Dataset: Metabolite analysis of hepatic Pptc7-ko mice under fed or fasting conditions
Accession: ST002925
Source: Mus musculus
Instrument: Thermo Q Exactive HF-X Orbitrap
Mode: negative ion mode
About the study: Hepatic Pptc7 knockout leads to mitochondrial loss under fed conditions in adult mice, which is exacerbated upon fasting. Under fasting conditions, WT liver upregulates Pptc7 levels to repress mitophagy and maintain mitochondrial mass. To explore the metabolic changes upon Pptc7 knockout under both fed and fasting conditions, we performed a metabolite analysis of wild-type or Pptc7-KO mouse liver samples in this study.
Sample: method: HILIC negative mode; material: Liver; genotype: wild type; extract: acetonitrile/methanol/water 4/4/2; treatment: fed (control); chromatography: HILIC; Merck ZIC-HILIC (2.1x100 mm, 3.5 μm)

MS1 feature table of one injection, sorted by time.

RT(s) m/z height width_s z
43 483.3119 1.0e6 3 -
43 374.2006 9.0e5 3 -
44 204.9808 1.2e6 3 -
44 271.2067 1.1e6 3 -
44 343.0259 1.0e6 4 -
44 105.9192 5.1e6 3 -
44 202.0176 4.5e6 3 -
44 103.9200 2.1e6 3 -
44 202.0539 1.9e6 4 -
44 228.0010 1.4e6 4 -
44 372.1851 1.3e6 4 -
44 173.9860 1.0e6 4 -
44 320.6714 9.9e5 3 -
44 351.0544 9.6e5 4 -
44 107.9193 7.8e5 3 -
44 101.9219 7.0e5 2 -
44 102.9226 6.7e5 2 -
45 736.5231 7.5e5 4 -
45 260.0237 1.2e6 3 -
45 252.0369 7.5e5 4 -
45 273.0770 6.4e5 2 -
46 351.0908 1.5e6 3 -
46 158.9517 1.5e6 4 -
46 865.5030 1.3e6 4 -
46 192.9808 9.8e5 5 -
46 138.0553 6.4e5 5 -
46 156.9451 4.7e6 4 -
46 182.0454 3.6e6 5 1
46 333.2073 1.2e6 5 1
46 96.0082 1.0e6 4 -
46 115.0755 7.9e5 5 -
47 435.2027 1.5e6 4 -
47 365.9604 1.0e6 4 -
47 235.9210 7.3e5 12 -
47 499.3079 5.2e6 4 1
47 370.8690 4.0e6 13 1
47 134.0464 3.3e6 6 -
47 293.1760 2.1e6 4 -
47 494.2953 1.8e6 4 1
47 127.0141 1.6e6 5 -
47 392.9056 1.6e6 51 -
47 188.0382 1.4e6 4 -
47 392.8512 1.3e6 51 1
47 293.9454 1.2e6 14 -
47 471.1158 1.1e6 3 -
47 436.8576 8.7e5 55 -
47 210.9313 8.3e5 14 -
47 819.5199 7.9e5 4 -
47 294.9425 7.7e5 15 -
47 503.3296 7.5e5 4 -
47 352.8580 7.1e5 14 -
47 236.1052 7.0e5 3 -
47 185.1178 6.8e5 7 -
47 286.9121 6.7e5 14 -
48 173.9569 3.9e6 35 1
48 171.1021 2.1e6 10 -
48 208.9343 1.9e6 11 -
48 332.8842 1.5e6 56 -
48 247.0283 9.2e5 3 -
48 310.9566 9.0e5 44 -
48 426.1960 8.0e5 4 -
48 274.8805 7.4e5 53 -
48 130.9565 7.4e5 8 -
48 140.9076 6.4e5 6 -
48 84.9503 4.5e6 19 -
48 91.0292 1.1e6 30 -
48 155.9462 9.6e5 33 -
48 101.0235 8.3e5 6 -
49 234.9215 5.8e6 55 -
49 248.9390 3.4e6 3 -
49 254.9611 3.4e6 52 -
49 174.9542 2.5e6 33 -
49 476.2480 1.9e6 5 1
49 305.0233 1.2e6 13 -
49 480.2795 1.1e6 6 1
49 492.2792 1.1e6 7 1
49 474.2330 1.0e6 4 1
49 487.3432 1.0e6 5 1
49 252.1275 8.4e5 5 -
49 287.9945 7.5e5 9 -
49 396.8767 7.3e5 38 -
50 482.2951 2.4e6 6 1
50 414.8875 1.5e6 52 1
50 257.9902 1.1e6 7 -
50 372.8655 7.1e5 14 -
50 335.2230 6.9e5 16 -
50 180.0332 6.8e5 5 -
50 209.1544 6.5e5 12 -
51 83.0241 7.8e5 18 -
51 248.0058 2.2e6 3 -
51 253.1447 8.3e5 12 -
51 276.9431 6.8e5 39 -
52 253.0178 3.0e6 3 -
52 137.0237 2.6e6 8 1
52 336.9099 1.4e6 56 -
52 478.2637 9.9e5 7 1
52 203.9969 8.2e5 4 -
52 233.8565 8.0e5 4 -
52 142.9526 5.0e6 3 -
52 138.9399 4.3e6 2 -
52 139.9780 1.0e6 3 -
52 233.8973 8.3e5 3 -
53 178.8799 5.6e6 7 -
53 157.9003 2.6e6 4 -
53 364.0864 2.2e6 4 1
53 180.8784 2.2e6 7 -
53 193.9501 7.4e5 4 -
54 311.0612 5.5e6 3 1
54 186.0516 4.5e6 3 1
54 236.0597 3.5e6 8 1
54 212.0055 2.6e6 9 -
54 353.1609 2.3e6 3 -
54 154.0251 2.1e6 3 -
54 90.0010 1.7e6 4 -
54 254.9066 1.5e6 43 -
54 230.0549 9.1e5 3 -
54 351.0183 9.0e5 6 -
54 340.1184 8.3e5 3 -
54 171.0116 7.7e5 7 -
54 371.2442 7.1e5 14 -
54 350.1070 6.7e5 7 -
54 314.0358 5.0e6 3 -
54 188.0019 4.7e6 3 1
54 393.0654 4.3e6 6 1
54 349.9835 2.7e6 6 1
54 473.3278 1.7e6 16 1
54 481.1051 1.4e6 2 -
54 484.9725 1.1e6 3 -
54 197.0315 8.0e5 6 -
54 119.9462 6.9e5 21 -
55 279.9957 1.7e6 3 -
55 236.8718 7.9e5 4 -
55 341.1608 9.3e5 4 -
56 231.9434 8.4e5 5 -
57 148.9059 3.5e6 9 -
57 198.9039 1.0e6 3 -
57 243.8994 9.4e5 4 -
57 599.2633 9.0e5 6 -
57 217.8780 8.5e5 4 -
57 406.2684 7.0e5 18 -
57 125.0348 6.6e5 4 -
58 360.1303 3.1e6 3 1
58 163.0606 2.6e6 4 -
58 333.1113 1.8e6 4 1
58 236.0048 1.2e6 3 -
58 340.1402 9.6e5 3 -
58 308.0118 3.5e6 3 -
59 213.0436 1.2e6 5 -
59 335.0234 5.1e6 5 1
60 96.9592 1.9e6 9 -
60 239.9972 9.3e5 5 -
60 262.0029 6.5e5 4 -
61 148.9059 2.8e6 10 -
61 283.1189 1.8e6 5 1
61 134.0465 4.5e6 14 1
61 205.0351 2.7e6 15 -
61 217.0174 2.4e6 5 -
61 471.3121 1.8e6 11 1
61 157.0863 8.4e5 30 -
61 157.8713 7.1e5 22 -
62 177.0399 4.1e6 4 1
62 405.2650 2.5e6 19 -
62 228.1604 1.8e6 6 -
62 356.1541 1.6e6 7 -
62 268.0312 1.5e6 12 -
62 155.8735 1.5e6 21 -
62 489.3227 1.4e6 9 1
62 492.2429 9.6e5 17 -
62 455.1388 8.6e5 7 -
62 517.3157 8.4e5 4 -
62 259.0977 8.0e5 10 -
62 210.9314 6.6e5 19 -
62 243.1027 4.7e6 7 1
62 135.0444 4.5e6 12 1
62 232.9616 4.3e6 4 -
62 87.0079 2.7e6 11 -
62 114.0188 2.0e6 5 -
62 137.0349 1.6e6 5 -
62 529.2850 1.4e6 7 -
62 494.8288 1.2e6 39 -
62 236.1326 1.2e6 6 -
62 143.0706 1.0e6 13 -
62 129.0298 8.9e5 5 -
62 149.0600 8.4e5 11 -
62 381.1018 8.2e5 4 -
63 515.2704 2.1e6 7 -
63 349.2023 1.3e6 14 1
63 315.9273 1.2e6 56 -
63 554.3166 7.9e5 9 -
63 211.0722 7.1e5 6 -
63 244.0285 3.6e6 5 -
63 243.0446 7.0e5 10 -
63 323.0596 6.9e5 4 -
64 288.0219 1.3e6 12 -
64 516.3099 7.9e5 3 -
64 134.0464 4.8e6 3 -
64 244.8972 4.7e6 5 -
64 233.0124 1.1e6 4 -
64 146.8495 6.9e5 13 -
65 494.2589 5.2e6 9 1
65 407.2807 4.2e6 21 1
65 515.3044 3.6e6 4 -
65 189.0335 2.3e6 9 -
65 132.8671 2.1e6 7 -
65 773.5350 1.6e6 5 1
65 251.0158 1.2e6 6 -
65 578.2773 1.2e6 13 -
65 352.1226 1.1e6 8 -
65 356.1037 1.0e6 5 -
65 489.2830 9.0e5 14 -
65 510.2890 8.8e5 12 1
65 217.0029 8.8e5 26 -
65 329.0307 8.3e5 16 -
65 499.2754 7.7e5 4 -
65 373.2598 6.4e5 10 -
66 745.5039 3.3e6 5 -
66 153.9809 2.1e6 6 -
66 245.0159 1.1e6 9 -
67 111.0191 2.7e6 7 -
67 73.0285 1.3e6 33 -
67 487.3068 1.1e6 14 1
67 130.9304 2.1e6 37 -
67 115.0392 1.2e6 37 -
67 88.0395 8.0e5 47 -
67 166.0503 6.9e5 15 -
68 241.0829 4.9e6 8 1
68 619.2897 4.9e6 28 1
68 304.0788 3.9e6 8 -
68 500.2869 2.3e6 4 -
68 532.3038 2.3e6 17 -
68 301.1043 1.6e6 8 1
68 746.5078 1.5e6 6 -
68 503.2688 1.2e6 14 -
68 198.0239 6.4e5 15 -
68 99.0078 2.1e6 4 -
68 91.0292 9.8e5 2 -
68 277.0597 9.3e5 7 -
68 430.8356 8.0e5 24 1
69 228.0279 8.0e5 19 -
69 164.0381 3.0e6 13 -
69 136.8624 7.4e5 14 -
70 115.0028 2.5e6 4 -
70 248.0790 1.9e6 8 -
70 171.0116 8.9e5 9 -
70 75.0078 7.6e5 29 -
70 94.9797 4.1e6 60 -
71 125.8992 3.6e6 34 -
71 131.0706 2.6e6 28 1
71 242.0128 1.6e6 8 -
71 311.0748 9.7e5 8 -
71 594.7882 7.7e5 24 -
71 116.0245 1.7e6 41 -
71 308.1003 1.4e6 6 -
71 313.9312 1.2e6 41 -
72 129.0185 3.9e6 6 -
72 396.9312 1.2e6 44 -
72 434.8616 5.0e6 56 1
72 147.9458 3.7e6 34 -
72 134.8643 1.6e6 16 -
72 474.8542 1.5e6 48 -
72 206.9595 1.0e6 24 -
72 516.8104 8.6e5 38 -
72 572.8059 8.6e5 38 -
72 534.8208 6.8e5 39 -
72 105.9540 6.5e5 25 -
73 167.9311 1.7e6 6 -
73 103.9558 1.4e6 23 -
73 212.8344 8.5e5 16 -
73 149.9440 1.7e6 32 -
73 127.8965 1.3e6 34 -
73 205.8669 7.2e5 21 -
73 203.8686 6.8e5 15 -
74 115.0028 4.1e6 6 -
74 148.9059 1.8e6 9 -
74 85.0286 9.3e5 14 -
74 159.8861 7.2e5 14 -
74 194.8553 7.0e5 8 -
74 129.0185 4.1e6 11 -
74 158.8703 7.1e5 16 -
75 337.0390 1.8e6 12 -
75 214.8325 9.0e5 18 -
75 456.8439 8.1e5 50 -
75 132.9286 9.8e5 32 -
76 215.8375 9.9e5 5 -
77 452.8177 7.6e5 37 -
77 112.9529 3.7e6 3 -
77 511.5187 1.3e6 3 -
77 513.5309 1.2e6 4 -
77 512.8388 8.9e5 54 -
77 203.0017 6.8e5 6 -
78 111.9565 7.2e5 4 -
78 173.9491 6.7e5 37 -
78 208.8562 1.9e6 7 -
78 210.8539 1.6e6 7 -
78 199.8904 1.2e6 5 -
78 195.9352 1.1e6 5 -
79 112.9706 2.8e6 2 -
79 95.9336 1.2e6 6 -
79 84.9503 3.5e6 5 -
81 148.9058 1.3e6 3 -
81 195.9529 1.0e6 5 -
82 95.9514 1.6e6 6 -
82 91.0292 9.9e5 3 -
82 111.9743 8.2e5 6 -
82 218.9581 6.6e5 41 -
82 79.9564 1.5e6 9 -
83 597.2482 1.8e6 9 -
83 110.8990 6.8e5 6 -
83 594.2728 4.8e6 22 1
83 511.5154 1.7e6 2 1
83 513.5259 1.2e6 3 -
83 513.0134 1.1e6 3 1
83 512.0593 9.5e5 10 1
83 515.0333 7.8e5 4 -
83 514.0731 7.4e5 11 1
83 678.2917 6.7e5 29 -
85 99.0079 3.6e6 16 -
85 136.9905 2.4e6 15 -
85 158.9384 1.9e6 85 -
85 194.0125 1.6e6 16 -
85 294.0057 8.4e5 5 -
85 213.0378 6.4e5 21 -
86 132.8671 2.4e6 14 -
86 96.9592 1.5e6 11 -
86 91.0292 1.0e6 4 -
86 80.9643 1.5e6 11 -
87 135.9702 3.4e6 10 -
87 142.9636 1.1e6 11 -
87 227.9971 6.7e5 6 -
88 116.0246 1.7e6 42 -
88 91.0292 1.2e6 8 -
88 217.8780 1.4e6 23 -
88 175.0177 1.4e6 11 -
88 264.0007 7.8e5 6 -
88 514.0711 6.8e5 11 -
89 447.1350 1.3e6 10 1
90 263.0442 7.2e5 7 -
91 502.2908 7.4e5 11 -
91 227.0672 3.4e6 17 1
91 287.0887 1.3e6 16 -
91 150.0223 1.2e6 16 -
91 177.0334 6.6e5 15 -
92 84.9503 3.9e6 18 -
92 117.0548 2.6e6 13 -
92 159.0292 1.2e6 19 -
92 200.9893 1.1e6 6 -
93 337.0391 2.4e6 6 1
94 498.0864 9.5e5 11 1
94 605.4061 8.8e5 12 1
94 221.8744 1.6e6 15 -
95 499.0004 9.2e5 6 -
95 187.8872 7.7e5 25 -
96 223.8722 1.3e6 12 -
96 245.8948 1.1e6 8 -
96 290.0632 5.1e6 14 1
96 248.8937 2.2e6 6 -
96 148.9059 1.1e6 19 -
96 668.2452 7.8e5 6 1
96 401.8988 7.3e5 4 -
97 583.2678 4.5e6 6 1
97 161.9130 3.6e6 6 -
97 243.8993 2.4e6 8 -
97 162.9393 2.2e6 6 -
97 198.9039 2.0e6 8 -
97 150.9203 1.9e6 7 -
97 231.9434 1.8e6 5 -
97 124.9832 1.2e6 4 -
97 152.9185 9.6e5 7 -
97 209.9488 9.0e5 5 -
97 684.2427 6.9e5 4 1
97 599.2635 3.8e6 6 1
97 212.9086 3.5e6 6 -
97 597.2478 1.7e6 8 1
97 214.9068 1.6e6 7 -
97 497.5702 1.5e6 8 -
97 176.9236 1.4e6 8 -
97 134.8938 1.2e6 14 -
97 250.8919 9.6e5 6 -
97 148.9695 8.4e5 11 -
99 185.8895 1.2e6 26 -
100 484.2744 2.5e6 17 -
100 513.5297 1.3e6 7 -
100 188.9859 6.7e5 6 -
101 329.0307 1.6e6 9 -
102 151.0063 2.9e6 11 -
102 213.1130 7.5e5 8 -
102 227.9971 2.2e6 5 -
102 232.9617 1.1e6 5 -
102 173.9491 7.5e5 20 -
103 123.9012 5.0e6 7 -
103 245.1183 9.8e5 9 -
103 175.0243 7.3e5 12 -
103 239.9972 4.8e6 7 -
103 84.9502 4.2e6 6 -
103 135.9702 3.4e6 14 -
103 131.0705 2.6e6 8 -
103 106.9799 2.2e6 2 -
103 91.0292 1.1e6 8 -
104 101.0235 2.6e6 8 -
104 208.0469 1.5e6 13 -
